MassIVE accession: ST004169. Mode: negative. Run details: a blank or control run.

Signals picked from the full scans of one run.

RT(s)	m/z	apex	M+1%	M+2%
496	173.956	5.2e4	-	-
498	239.139	7.8e4	-	-
498	136.021	7.0e4	-	-
498	116.042	6.4e4	-	-
498	133.085	4.8e4	-	-
500	160.060	8.9e4	-	-
500	163.060	5.4e4	-	-
502	122.992	8.5e4	-	-
502	352.041	8.1e4	-	-
502	157.964	8.0e4	-	-
502	79.955	7.6e4	-	-
502	204.023	6.7e4	-	-
502	172.104	6.2e4	-	-
502	221.020	5.7e4	-	-
502	303.037	5.4e4	-	-
504	131.033	1.6e5	-	-
504	85.011	8.8e4	-	-
504	177.040	6.9e4	-	-
504	130.057	6.8e4	-	-
504	239.058	5.6e4	-	-
504	141.001	5.0e4	-	-
506	121.039	9.1e4	-	-
506	184.966	7.9e4	-	-
506	218.023	7.6e4	-	-
506	235.169	6.8e4	-	-
506	90.008	6.0e4	-	-
508	150.001	1.7e5	-	-
508	152.070	1.0e5	-	-
508	351.027	8.2e4	-	-
508	338.053	7.9e4	-	-
508	194.938	7.6e4	-	-
508	189.023	7.2e4	-	-
510	127.075	1.4e5	-	-
510	238.047	1.3e5	-	-
510	83.012	8.4e4	-	-
510	156.101	8.1e4	-	-
510	248.025	7.7e4	-	-
510	142.003	7.5e4	-	-
510	228.931	6.6e4	-	-
510	393.058	6.6e4	-	-
510	112.986	4.7e4	-	-
512	208.015	1.5e5	-	-
512	112.002	1.4e5	-	-
512	255.026	8.0e4	-	-
512	301.010	7.0e4	-	-
512	74.992	5.8e4	-	-
512	133.064	5.7e4	-	-
514	136.008	1.6e5	-	-
514	205.158	7.9e4	-	-
514	330.027	6.7e4	-	-
514	99.007	6.2e4	-	-
516	147.028	1.1e5	-	-
516	257.238	8.3e4	-	-
516	112.014	7.8e4	-	-
516	327.037	6.9e4	-	-
516	130.094	6.1e4	-	-
516	221.030	5.1e4	-	-
518	170.017	8.7e4	-	-
518	172.014	7.0e4	-	-
518	273.088	6.8e4	-	-
518	238.107	6.6e4	-	-
520	290.015	1.0e5	-	-
522	169.909	8.5e4	-	-
522	192.004	8.3e4	-	-
522	111.007	6.1e4	-	-
524	381.201	8.7e4	-	-
524	200.172	7.5e4	-	-
524	111.936	6.8e4	-	-
524	87.027	5.8e4	-	-
526	160.510	1.4e5	-	-
526	271.227	7.0e4	-	-
528	102.008	8.9e4	-	-
528	225.024	7.6e4	-	-
528	131.011	7.0e4	-	-
528	115.050	5.9e4	-	-
530	187.133	7.7e4	-	-
530	265.147	6.7e4	-	-
532	173.117	1.1e5	-	-
532	216.999	1.1e5	-	-
532	127.038	8.9e4	-	-
532	235.169	5.8e4	-	-
532	218.023	4.4e4	-	-
536	224.929	8.3e4	-	-
536	141.936	8.3e4	-	-
536	183.101	8.1e4	-	-
536	378.072	6.8e4	-	-
536	212.009	6.7e4	-	-
536	290.042	5.2e4	-	-
538	175.009	8.8e4	-	-
538	134.034	8.6e4	-	-
538	171.013	8.2e4	-	-
538	172.141	7.3e4	-	-
538	250.144	7.0e4	-	-
538	221.020	6.6e4	-	-
538	166.956	6.4e4	-	-
538	261.028	6.3e4	-	-
538	301.011	5.2e4	-	-
540	180.007	9.4e4	-	-
540	377.016	7.9e4	-	-
540	204.023	6.8e4	-	-
540	107.049	6.6e4	-	-
540	194.938	6.3e4	-	-
544	144.073	6.0e4	-	-
546	198.013	7.8e4	-	-
546	157.964	5.4e4	-	-
548	152.993	1.4e5	-	-
548	145.122	7.1e4	-	-
548	156.102	5.8e4	-	-
548	393.058	5.8e4	-	-
548	142.003	5.3e4	-	-
550	133.085	5.7e4	-	-
550	237.090	5.6e4	-	-
552	208.015	1.3e5	-	-
552	83.012	9.2e4	-	-
552	180.957	6.9e4	-	-
552	180.988	6.0e4	-	-
552	273.088	5.8e4	-	-
552	164.001	5.5e4	-	-
552	144.029	5.2e4	-	-
554	278.042	9.5e4	-	-
554	114.935	9.4e4	-	-
554	172.014	7.4e4	-	-
554	155.045	6.8e4	-	-
554	173.956	6.3e4	-	-
554	388.032	6.0e4	-	-
554	140.964	5.6e4	-	-
556	243.025	7.0e4	-	-
556	177.091	6.4e4	-	-
558	93.000	6.2e4	-	-
558	181.998	5.9e4	-	-
560	280.235	6.9e4	-	-
560	130.094	6.9e4	-	-
560	275.031	5.9e4	-	-
560	368.035	5.7e4	-	-
560	155.070	4.6e4	-	-
562	136.941	7.0e4	-	-
564	390.047	6.3e4	-	-
564	227.164	6.0e4	-	-
564	107.049	5.3e4	-	-
564	112.022	3.8e4	-	-
566	129.029	7.2e4	-	-
566	177.012	7.1e4	-	-
566	123.001	4.6e4	-	-
568	128.070	9.0e4	-	-
568	159.001	7.4e4	-	-
568	160.060	6.9e4	-	-
568	79.955	6.7e4	-	-
568	135.018	6.6e4	-	-
568	338.053	6.3e4	-	-
568	141.054	6.0e4	-	-
570	124.993	1.5e5	-	-
572	239.139	7.3e4	-	-
572	286.020	5.0e4	-	-
572	351.027	4.5e4	-	-
574	122.992	1.2e5	-	-
574	290.015	8.1e4	-	-
574	333.026	8.0e4	-	-
574	295.021	7.7e4	-	-
574	180.007	6.9e4	-	-
574	166.956	6.5e4	-	-
574	265.147	6.4e4	-	-
574	195.003	6.0e4	-	-
574	166.049	5.2e4	-	-
574	154.049	4.8e4	-	-
574	90.008	4.7e4	-	-
576	192.004	9.1e4	-	-
576	282.251	8.1e4	-	-
576	170.017	6.4e4	-	-
576	116.042	6.0e4	-	-
576	71.012	5.9e4	-	-
576	197.030	5.8e4	-	-
576	241.047	5.4e4	-	-
578	242.031	8.0e4	-	-
578	290.901	5.8e4	-	-
578	301.010	5.5e4	-	-
578	125.096	4.6e4	-	-
580	220.178	1.1e5	-	-
580	175.010	6.2e4	-	-
582	163.060	7.8e4	-	-
582	228.931	4.9e4	-	-
584	321.046	1.2e5	-	-
584	184.966	7.9e4	-	-
584	133.064	7.5e4	-	-
584	128.966	6.2e4	-	-
584	184.960	4.4e4	-	-
586	222.913	6.0e4	-	-
586	409.053	5.9e4	-	-
586	205.996	5.4e4	-	-
586	278.042	4.8e4	-	-
588	169.909	7.1e4	-	-
588	76.968	6.2e4	-	-
590	149.009	7.0e4	-	-
590	221.020	6.8e4	-	-
590	125.004	6.5e4	-	-
590	303.026	6.0e4	-	-
590	115.050	5.8e4	-	-
592	170.959	7.6e4	-	-
592	142.003	5.8e4	-	-
592	192.988	5.1e4	-	-
592	198.013	5.0e4	-	-
